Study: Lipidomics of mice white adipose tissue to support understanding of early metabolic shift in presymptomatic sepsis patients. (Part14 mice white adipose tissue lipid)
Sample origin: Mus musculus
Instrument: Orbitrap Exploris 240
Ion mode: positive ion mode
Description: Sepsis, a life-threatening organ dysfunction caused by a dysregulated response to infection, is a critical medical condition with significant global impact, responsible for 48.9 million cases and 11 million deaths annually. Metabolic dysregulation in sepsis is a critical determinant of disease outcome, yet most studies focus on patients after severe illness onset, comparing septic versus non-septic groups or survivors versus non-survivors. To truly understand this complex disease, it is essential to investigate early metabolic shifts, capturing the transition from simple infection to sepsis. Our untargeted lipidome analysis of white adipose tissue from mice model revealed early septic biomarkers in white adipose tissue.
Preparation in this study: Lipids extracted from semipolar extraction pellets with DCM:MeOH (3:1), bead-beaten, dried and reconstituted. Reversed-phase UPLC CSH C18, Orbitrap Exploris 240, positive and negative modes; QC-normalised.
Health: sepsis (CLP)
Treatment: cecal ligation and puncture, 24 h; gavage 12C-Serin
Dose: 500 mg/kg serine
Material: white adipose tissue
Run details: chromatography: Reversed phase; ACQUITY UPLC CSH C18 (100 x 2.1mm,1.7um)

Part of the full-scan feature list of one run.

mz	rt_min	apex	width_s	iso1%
221.170	0.54	1.9e6	2	-
241.215	0.54	1.8e6	3	-
362.759	0.54	1.3e6	3	33
219.712	0.54	1.0e6	3	-
441.332	0.54	8.5e5	2	-
469.363	0.54	4.1e5	3	-
529.384	0.54	3.3e5	3	-
302.196	0.55	3.1e6	4	14
768.537	0.55	2.3e6	3	46
521.335	0.55	2.2e6	3	26
256.851	0.55	1.4e6	3	42
239.248	0.55	1.1e6	3	16
235.185	0.55	5.5e5	3	-
315.204	0.55	5.4e5	3	-
229.228	0.55	5.4e5	2	-
225.232	0.55	5.0e5	3	-
322.211	0.55	3.7e5	3	-
401.262	0.55	3.5e5	3	-
456.794	0.55	3.5e5	3	-
445.288	0.55	3.2e5	3	-
511.328	0.55	2.9e5	3	-
476.306	0.56	2.9e6	3	21
520.333	0.56	2.1e6	3	-
564.359	0.56	1.5e6	3	31
346.222	0.56	1.3e6	3	-
246.206	0.56	1.0e6	5	-
652.412	0.56	9.8e5	3	24
608.385	0.56	9.6e5	3	29
585.375	0.56	8.2e5	5	-
629.401	0.56	5.5e5	4	-
696.438	0.56	5.4e5	3	-
504.348	0.56	4.2e5	3	-
740.464	0.56	3.5e5	5	-
344.228	0.58	3.9e6	3	-
239.149	0.58	3.9e6	3	-
230.175	0.58	3.6e6	3	-
432.280	0.58	3.4e6	3	19
327.201	0.58	2.7e6	3	-
261.131	0.58	2.3e6	2	-
305.157	0.58	1.9e6	3	-
217.105	0.58	1.9e6	3	-
277.105	0.58	1.3e6	2	-
467.348	0.58	1.0e6	3	-
360.238	0.58	8.9e5	4	-
371.228	0.58	8.8e5	5	-
328.233	0.58	4.2e5	5	-
526.361	0.59	3.4e6	4	66
272.186	0.59	2.5e6	3	-
244.227	0.59	1.6e6	3	-
248.222	0.59	1.5e6	3	-
300.278	0.59	1.4e6	3	-
351.243	0.59	1.4e6	4	83
555.364	0.59	1.1e6	2	-
253.227	0.59	8.4e5	3	-
434.780	0.59	7.0e5	3	67
244.191	0.59	6.8e5	5	-
221.111	0.60	3.8e6	3	12
513.353	0.60	3.2e6	2	28
460.254	0.60	2.5e6	3	14
416.228	0.60	1.2e6	4	-
474.270	0.60	6.4e5	4	-
375.767	0.60	5.5e5	3	-
347.204	0.61	2.6e6	3	-
325.222	0.61	2.1e6	3	-
574.286	0.61	1.8e6	2	-
348.209	0.61	1.2e6	3	-
405.246	0.61	1.2e6	3	-
419.775	0.61	6.7e5	3	-
743.432	0.61	6.6e5	3	-
240.181	0.61	4.7e5	3	-
344.242	0.61	4.5e5	5	-
298.201	0.61	3.5e5	4	-
227.175	0.61	3.3e5	7	-
598.382	0.61	3.1e5	5	-
227.449	0.61	3.0e5	7	-
358.259	0.62	1.8e6	3	-
383.264	0.62	1.6e6	4	-
203.081	0.62	6.4e5	4	-
471.306	0.62	5.4e5	4	-
240.080	0.62	5.3e5	5	-
656.401	0.62	2.9e5	7	-
389.254	0.63	2.2e6	3	47
224.084	0.63	1.9e6	4	-
1165.747	0.63	8.2e5	2	48
226.081	0.63	6.4e5	4	-
251.186	0.63	5.4e5	4	-
331.209	0.63	4.0e5	5	-
298.216	0.64	2.3e6	5	21
309.227	0.64	1.8e6	5	18
221.074	0.64	1.5e6	5	-
249.069	0.64	7.2e5	5	-
236.024	0.64	5.1e5	5	-
292.202	0.64	5.1e5	7	-
641.437	0.64	4.6e5	4	-
273.167	0.64	3.7e5	4	-
367.269	0.65	3.2e6	5	24
384.296	0.65	2.7e6	5	18
292.263	0.65	2.0e6	5	19
226.180	0.65	1.4e6	4	13
365.291	0.65	5.3e5	5	-
